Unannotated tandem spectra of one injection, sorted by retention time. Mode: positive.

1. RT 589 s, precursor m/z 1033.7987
1033.7897[1.00] 1016.8405[0.03] 1016.6545[0.02] 1000.8043[0.04] 998.8660[0.03] 989.7109[0.03] 975.7321[0.17] 973.7136[0.22]
973.6703[0.05] 951.7268[0.06] 948.7088[0.23] 938.5604[0.11] 938.5290[0.02] 937.5381[0.01] 923.7073[0.02] 899.7278[0.02]
899.6889[0.01] 729.5181[0.01] 700.5603[0.01] 687.4924[0.01] 599.4979[0.02] 59.0621[0.02]

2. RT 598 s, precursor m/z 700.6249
700.6240[0.59] 683.5945[1.00] 683.5255[0.02] 431.3191[0.02] 413.3051[0.33] 369.3566[0.02] 143.0157[0.14] 115.0229[0.03]

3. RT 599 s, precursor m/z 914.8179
914.8082[1.00] 911.8985[0.01] 897.7534[0.05] 627.5259[0.01] 615.4964[0.01] 603.5327[0.21] 601.5167[0.04] 577.5222[0.02]
575.5040[0.01] 88.1130[0.12]

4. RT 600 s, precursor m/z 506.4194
506.4198[0.21] 116.1435[1.00] 102.1301[0.02] 88.1138[0.14]

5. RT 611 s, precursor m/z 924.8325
921.8270[0.05] 907.7657[1.00] 889.7567[0.08] 651.5264[0.56] 650.5226[0.42] 649.5186[0.11] 627.5268[0.44] 626.5230[0.39]
625.5133[0.29] 624.5057[0.16] 605.5405[0.14] 604.5383[0.15] 603.5271[0.32] 602.5236[0.29] 601.5165[0.12] 579.5255[0.11]
578.5214[0.13] 577.5106[0.56] 576.5063[0.58] 575.5031[0.22] 314.2593[0.09] 313.2574[0.09]

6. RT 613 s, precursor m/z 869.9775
782.5662[1.00] 601.5205[0.44] 599.5058[0.66] 184.0711[0.36] 89.1159[0.08] 88.1134[0.34]

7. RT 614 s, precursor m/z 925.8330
908.7739[1.00] 652.5335[0.46] 651.5269[0.38] 650.5203[0.14] 628.5363[0.47] 627.5292[0.24] 626.5188[0.41] 625.5128[0.31]
624.5040[0.12] 606.5427[0.09] 605.5413[0.12] 604.5323[0.15] 602.5214[0.19] 601.5167[0.13] 600.5070[0.13] 599.5002[0.12]
580.5279[0.58] 579.5257[0.91] 578.5207[0.86] 577.5151[0.46] 576.5067[0.24] 575.5013[0.10]

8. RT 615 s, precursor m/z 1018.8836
1018.8765[1.00] 649.5173[0.02] 623.5099[0.01] 577.5211[0.02] 114.0906[0.01] 114.0659[0.02] 88.1131[0.12]

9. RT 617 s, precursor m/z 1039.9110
1039.9121[1.00] 1004.7693[0.01] 986.7608[0.04] 979.7382[0.02] 979.7009[0.01] 957.8535[0.01] 954.7615[0.15] 927.7407[0.01]
783.6808[0.03] 184.0721[0.13]

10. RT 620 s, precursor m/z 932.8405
102.1286[1.00] 100.1126[0.03] 60.0829[0.02]

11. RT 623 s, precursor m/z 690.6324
673.5842[0.03] 371.3589[0.65] 370.3553[1.00] 369.3520[0.53] 161.1321[0.03] 147.1156[0.03]

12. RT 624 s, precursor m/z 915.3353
915.3332[1.00] 614.8948[0.03] 613.8922[0.20] 612.8859[0.46] 611.8794[0.65] 610.8730[0.64] 609.8675[0.08]

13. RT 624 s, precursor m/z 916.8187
916.8207[0.69] 614.8956[0.04] 613.8920[0.45] 612.8858[1.00] 611.8796[0.72] 610.8709[0.07] 59.0626[0.04]

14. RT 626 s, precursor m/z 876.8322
874.0016[0.03] 859.7698[0.26] 841.7564[0.05] 605.5422[0.04] 604.5379[0.08] 603.5291[0.96] 602.5244[0.68] 601.5209[0.20]
579.5276[0.63] 578.5236[0.60] 577.5152[1.00] 576.5085[0.62] 575.5046[0.25] 574.4897[0.03] 265.2531[0.03] 264.2411[0.02]
263.2372[0.03]

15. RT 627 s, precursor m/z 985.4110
985.4134[1.00] 102.1288[0.04] 88.1133[0.11]

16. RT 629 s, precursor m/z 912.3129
912.3125[1.00] 895.7686[0.10] 639.5292[0.04] 627.5226[0.02] 625.5148[0.07] 613.8835[0.02] 613.5137[0.08] 612.8850[0.08]
611.8771[0.07] 611.5036[0.03] 610.8677[0.13] 609.8635[0.17] 608.8561[0.21] 607.8468[0.20] 601.5225[0.03] 599.5001[0.03]
591.5325[0.27] 579.5288[0.02] 577.5157[0.02] 575.5057[0.02] 341.3043[0.02] 287.2381[0.03]

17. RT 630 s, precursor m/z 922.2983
922.2935[1.00] 905.7432[0.01] 905.3774[0.01] 649.5306[0.01] 649.5026[0.01] 633.8655[0.01] 623.4899[0.01] 617.8973[0.01]
616.8953[0.01] 615.9126[0.01] 612.8792[0.01] 577.5237[0.01] 577.5005[0.01] 576.5095[0.02] 575.4958[0.01] 89.1164[0.01]
88.1134[0.06]

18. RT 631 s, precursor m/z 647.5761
647.5722[1.00] 629.6424[0.06] 371.3005[0.01] 369.3685[0.03] 369.3506[0.13] 367.3512[0.03] 367.3343[0.05] 367.3192[0.01]
359.2896[0.07] 265.2707[0.06] 264.2635[0.09] 211.0873[0.03] 193.1948[0.02] 177.0934[0.01] 88.1121[0.02]

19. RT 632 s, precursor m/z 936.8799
936.8808[1.00] 931.7740[0.02] 632.6331[0.70] 614.6195[0.05] 602.6203[0.02] 264.2688[0.08] 103.1308[0.04] 102.1279[0.18]

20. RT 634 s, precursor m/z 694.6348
694.6296[0.63] 677.5981[0.05] 579.5326[0.37] 373.3650[0.21] 372.3639[0.71] 371.3582[1.00] 370.3541[0.59] 369.3513[0.21]
244.2148[0.03] 162.1351[0.03] 148.1209[0.02] 147.1182[0.02]

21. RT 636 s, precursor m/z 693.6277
693.6284[0.63] 676.6012[0.04] 372.3623[0.42] 371.3590[1.00] 370.3553[0.91] 369.3511[0.29] 244.2139[0.02] 162.1353[0.02]
161.1323[0.02] 148.1196[0.02] 147.1168[0.02]

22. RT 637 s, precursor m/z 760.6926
760.6935[0.94] 185.0758[0.06] 184.0724[1.00] 125.0005[0.03] 116.1440[0.03] 88.1123[0.71] 88.0761[0.03]

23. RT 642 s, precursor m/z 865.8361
863.0270[0.02] 848.7733[0.04] 606.5530[0.20] 605.5526[0.08] 594.5522[0.04] 593.5512[0.02] 592.5383[1.00] 591.5339[0.45]
580.5364[0.08] 579.5349[0.04] 578.5245[0.82] 577.5186[0.43] 566.5232[0.87] 565.5188[0.47] 564.5061[0.30] 563.5031[0.15]
552.5015[0.05] 551.5020[0.02]

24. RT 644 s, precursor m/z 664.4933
664.5015[0.28] 647.5514[0.14] 647.4580[0.25] 647.4332[0.44] 629.5308[1.00] 629.5026[0.07] 608.4002[0.27] 608.3840[0.10]
577.4308[0.15] 577.4078[0.18] 576.4093[0.05] 563.4020[0.31] 552.3278[0.29] 496.2780[0.19] 496.2536[0.06] 495.2637[0.12]
440.1915[0.09] 377.2526[0.15] 369.3546[0.78] 277.2174[0.07] 177.1095[0.09] 88.1124[0.08]

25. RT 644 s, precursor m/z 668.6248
668.6237[0.37] 371.3591[0.76] 370.3554[1.00] 369.3519[0.44] 244.2144[0.02] 161.1322[0.03] 147.1161[0.03]

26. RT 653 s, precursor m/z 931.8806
914.8209[0.37] 896.8143[0.07] 873.7795[0.07] 871.7716[0.14] 658.5825[0.21] 657.5815[0.09] 634.5833[0.93] 633.5827[0.46]
632.5679[1.00] 631.5668[0.48] 630.5535[0.73] 629.5466[0.38] 608.5676[0.11] 607.5627[0.07] 606.5538[0.20] 605.5490[0.08]
604.5366[0.46] 603.5341[0.22] 602.5205[0.63] 601.5178[0.34] 576.5079[0.11] 575.5026[0.06]

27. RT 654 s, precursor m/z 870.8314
870.8243[1.00] 853.7180[0.01] 783.5641[0.01] 597.4843[0.01] 583.5448[0.20] 582.5422[0.33] 581.5379[0.26] 580.5369[0.09]
579.5319[0.02] 575.4994[0.01] 573.4897[0.01]

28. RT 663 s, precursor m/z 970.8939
953.8502[0.43] 935.8477[0.03] 912.8083[0.02] 675.6285[0.10] 673.6132[1.00] 671.5980[0.11] 649.6162[0.04] 647.5969[0.03]
601.5183[0.04] 599.5033[0.63] 263.2365[0.02]

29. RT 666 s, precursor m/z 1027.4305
1027.4242[1.00] 902.3459[0.03] 761.0266[0.02] 760.0182[0.11] 635.9380[0.11] 634.9327[0.87] 633.9278[0.09] 616.9180[0.02]

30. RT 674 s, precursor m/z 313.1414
313.1440[0.36] 296.2001[0.05] 296.1867[0.04] 269.0345[0.11] 253.0801[0.03] 253.0092[0.03] 252.9735[0.02] 239.0723[0.02]
221.1668[0.03] 212.1361[0.04] 205.0857[0.28] 183.0758[0.03] 181.0870[0.02] 149.0228[1.00] 121.0285[0.02] 105.0269[0.05]
102.1292[0.05] 91.0547[0.67] 88.1129[0.05] 65.0408[0.04]

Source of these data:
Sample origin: Rattus norvegicus
Method: RP LC-QTOF
Treatment: untrained control
Sex: Male
Strain: high capacity runner (HCR)
Material: plasma
Time: 14 week of age
Project: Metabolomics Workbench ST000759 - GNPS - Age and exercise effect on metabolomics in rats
